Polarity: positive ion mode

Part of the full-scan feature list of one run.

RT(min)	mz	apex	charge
0.13	118.945	1.3e1	-
0.14	158.005	1.9e1	-
0.15	114.971	1.7e1	-
0.19	159.965	1.1e1	-
0.21	142.961	1.1e1	-
0.21	241.883	9.3e0	-
0.22	145.933	2.2e1	-
0.24	145.929	2.2e1	-
0.24	158.009	1.9e1	-
0.24	135.951	1.2e1	-
0.26	107.952	1.2e1	-
0.27	112.961	1.5e1	-
0.30	182.975	1.0e1	-
0.37	117.936	2.1e1	-
0.37	107.956	1.1e1	-
0.37	112.958	1.1e1	-
0.37	102.014	9.1e0	-
0.38	145.934	3.0e1	-
0.39	113.966	4.8e1	-
0.40	139.025	1.0e1	-
0.41	258.890	9.1e0	-
0.43	118.945	1.7e1	-
0.44	186.962	2.9e1	-
0.44	111.028	1.2e1	-
0.46	128.953	3.7e1	-
0.47	139.971	1.2e1	-
0.51	158.007	1.5e1	-
0.51	114.967	1.0e1	-
0.57	130.967	3.5e1	-
0.57	143.961	1.9e1	-
0.61	159.966	8.9e0	-
0.62	195.918	1.2e1	-
0.62	158.004	9.1e0	-
0.63	130.008	9.1e0	-
0.64	117.939	2.4e1	-
0.64	118.944	1.7e1	-
0.66	186.960	2.3e1	-
0.68	146.167	4.9e1	-
0.69	526.908	2.2e1	-
0.70	202.975	5.1e1	-
0.70	415.883	5.0e1	-
0.70	100.026	4.8e1	-
0.70	701.792	3.5e1	-
0.70	129.027	2.7e1	-
0.70	443.879	2.1e1	-
0.70	105.968	1.8e1	-
0.70	598.794	1.2e1	-
0.71	673.826	5.0e1	-
0.71	263.936	4.1e1	-
0.71	555.855	3.4e1	-
0.71	105.006	3.2e1	-
0.71	296.948	3.1e1	-
0.71	703.776	2.9e1	-
0.71	152.043	2.0e1	-
0.71	153.036	1.8e1	-
0.71	286.899	1.1e1	-
0.72	149.955	3.5e1	-
0.72	232.926	2.4e1	-
0.72	115.991	2.4e1	-
0.72	472.828	2.0e1	-
0.72	130.022	1.9e1	-
0.73	215.918	4.6e1	-
0.73	123.043	3.3e1	-
0.77	1073.502	4.9e1	-
0.78	1452.327	5.2e1	-
0.78	1217.429	4.6e1	-
0.78	1299.396	4.4e1	-
0.78	1628.243	4.2e1	-
0.78	947.564	4.1e1	-
0.79	1209.427	4.8e1	-
0.79	1630.223	4.4e1	-
0.79	1372.357	4.0e1	-
0.79	1033.512	3.8e1	-
0.79	1456.316	3.6e1	-
0.80	1074.494	5.1e1	-
0.80	1248.406	4.2e1	-
0.80	1498.291	3.8e1	-
0.80	1344.380	3.5e1	-
0.80	1182.462	3.2e1	-
0.80	448.753	5.1e1	-
0.80	756.577	4.7e1	-
0.82	448.764	4.9e1	-
0.83	133.062	3.1e1	-
0.84	109.033	9.1e0	-
0.85	120.067	4.1e1	-
0.85	291.131	3.6e1	-
0.85	570.820	2.7e1	-
0.85	131.056	4.7e1	-
0.86	215.026	4.4e1	-
0.86	159.080	3.4e1	-
0.87	118.088	4.1e1	-
0.87	532.868	1.3e1	-
0.90	543.125	2.9e1	-
0.91	120.073	1.6e1	-
0.93	1578.482	2.9e1	1
0.94	677.183	2.9e1	-
0.94	101.024	2.0e1	-
0.94	143.035	1.3e1	-
0.95	364.073	5.1e1	-
0.95	115.043	4.5e1	-
